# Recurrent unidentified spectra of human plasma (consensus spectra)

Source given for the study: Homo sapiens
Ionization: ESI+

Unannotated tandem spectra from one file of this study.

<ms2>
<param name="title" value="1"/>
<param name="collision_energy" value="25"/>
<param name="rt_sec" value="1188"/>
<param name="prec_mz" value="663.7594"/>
<mz>60.0446 72.0810 106.0500 120.0809 121.0842 235.1078 240.1343 253.1183 254.1219 268.1293</mz>
<intensity>4.60 8.73 18.95 100.00 6.09 3.10 5.94 23.55 2.44 2.50</intensity>
</ms2>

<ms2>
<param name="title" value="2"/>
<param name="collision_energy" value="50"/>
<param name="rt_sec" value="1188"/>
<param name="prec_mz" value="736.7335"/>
<mz>70.0652 72.0808 84.0808 87.0553 110.0713 120.0807 269.0922 286.0348 287.1026 321.0503 323.1027 341.1131 343.0844 371.1029</mz>
<intensity>19.86 62.06 14.71 15.04 14.93 100.00 24.11 20.48 16.04 17.24 41.63 32.35 13.96 18.33</intensity>
</ms2>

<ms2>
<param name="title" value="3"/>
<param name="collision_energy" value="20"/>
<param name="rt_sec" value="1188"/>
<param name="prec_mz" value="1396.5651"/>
<mz>120.0812 244.0931 316.1134 324.1559 334.1402 344.1203 355.1255 373.1358 382.1726 430.1571 488.1625 497.1996 611.2425 740.2853</mz>
<intensity>49.71 59.13 24.78 44.92 32.52 30.22 27.98 100.00 98.24 59.33 24.85 90.97 58.89 60.30</intensity>
</ms2>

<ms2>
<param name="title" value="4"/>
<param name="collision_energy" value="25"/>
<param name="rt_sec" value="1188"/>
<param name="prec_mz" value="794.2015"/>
<mz>84.0448 86.0969 101.0713 120.0812 136.0761 200.1033 219.1131 240.0983 280.0601 281.0442 298.0706 392.0756 409.1015 426.1292</mz>
<intensity>19.38 100.00 30.74 63.33 48.02 8.26 9.84 11.10 12.43 26.71 37.06 10.46 10.80 11.59</intensity>
</ms2>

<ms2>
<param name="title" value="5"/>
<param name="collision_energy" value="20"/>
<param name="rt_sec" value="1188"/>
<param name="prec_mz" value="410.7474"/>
<mz>59.0476 89.0581 103.0739 133.0847 144.0756 147.1003 151.0834 166.0887 173.0965 188.1017 195.1098 210.1151 217.1230 402.2342</mz>
<intensity>62.75 83.95 100.00 59.17 40.02 35.03 35.75 36.92 50.62 57.01 54.40 37.70 39.04 28.96</intensity>
</ms2>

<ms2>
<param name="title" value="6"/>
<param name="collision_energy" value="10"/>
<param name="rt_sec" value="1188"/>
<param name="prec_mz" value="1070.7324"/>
<mz>1059.3927 1061.2246 1063.8936 1068.5607 1068.7321 1068.8892 1070.7306</mz>
<intensity>3.48 4.30 10.85 3.43 7.02 4.82 100.00</intensity>
</ms2>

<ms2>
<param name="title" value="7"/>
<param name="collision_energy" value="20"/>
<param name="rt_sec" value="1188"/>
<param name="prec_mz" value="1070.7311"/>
<mz>173.1290 201.1213 202.1248 272.1585 558.3346 1025.8702 1026.0389 1026.2052 1026.3702 1026.5400 1037.7109 1037.8789 1038.0447 1070.7299</mz>
<intensity>14.65 100.00 10.02 61.84 29.71 36.21 32.23 38.16 21.05 12.75 9.28 13.67 11.44 32.78</intensity>
</ms2>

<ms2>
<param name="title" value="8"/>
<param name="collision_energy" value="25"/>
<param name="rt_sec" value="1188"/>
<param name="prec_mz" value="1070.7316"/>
<mz>70.0649 86.0961 129.1019 173.1282 174.1316 201.1232 202.1267 233.1282 261.1234 272.1603 273.1639 332.1603 369.2130 558.3356</mz>
<intensity>13.61 6.83 4.44 66.46 4.75 100.00 9.35 13.17 10.15 31.40 4.28 10.98 3.63 6.59</intensity>
</ms2>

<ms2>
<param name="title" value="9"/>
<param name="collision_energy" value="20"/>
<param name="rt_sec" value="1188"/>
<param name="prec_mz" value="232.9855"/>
<mz>120.0806 121.1010 125.9354 135.1168 153.0286 154.0863 171.1129 172.0969 197.1287 210.9506 214.1566 215.1390 215.1793 232.9855</mz>
<intensity>13.61 8.95 7.93 9.80 87.70 34.03 11.48 49.56 9.05 12.39 8.76 44.14 13.49 100.00</intensity>
</ms2>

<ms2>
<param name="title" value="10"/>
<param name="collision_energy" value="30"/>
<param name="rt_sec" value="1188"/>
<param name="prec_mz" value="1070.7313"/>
<mz>70.0650 86.0963 129.1021 136.0755 141.1021 169.0970 173.1284 201.1233 202.1268 233.1284 261.1233 272.1604 332.1604 558.3360</mz>
<intensity>43.14 9.48 9.44 10.60 7.60 8.23 81.69 100.00 9.20 36.72 23.05 18.21 18.48 12.60</intensity>
</ms2>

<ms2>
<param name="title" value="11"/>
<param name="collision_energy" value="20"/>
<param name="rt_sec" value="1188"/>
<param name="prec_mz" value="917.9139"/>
<mz>70.0647 86.0959 129.1018 173.1279 174.1313 201.1230 202.1266 233.1280 261.1227 272.1600 332.1599 879.4642 879.6074 879.7521</mz>
<intensity>10.12 9.02 6.07 82.42 6.77 100.00 10.30 10.72 8.59 47.12 6.48 9.22 8.45 7.00</intensity>
</ms2>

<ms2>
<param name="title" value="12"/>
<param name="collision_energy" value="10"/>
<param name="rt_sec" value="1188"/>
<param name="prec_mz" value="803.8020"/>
<mz>173.1282 201.1230 202.1266 272.1601 273.1631 769.5331 769.6572 769.7811 770.0332 770.1574 778.6607 778.7865 778.9118 803.8020</mz>
<intensity>62.70 71.97 6.82 58.89 6.38 8.70 8.39 9.58 5.76 6.77 5.53 6.81 5.40 100.00</intensity>
</ms2>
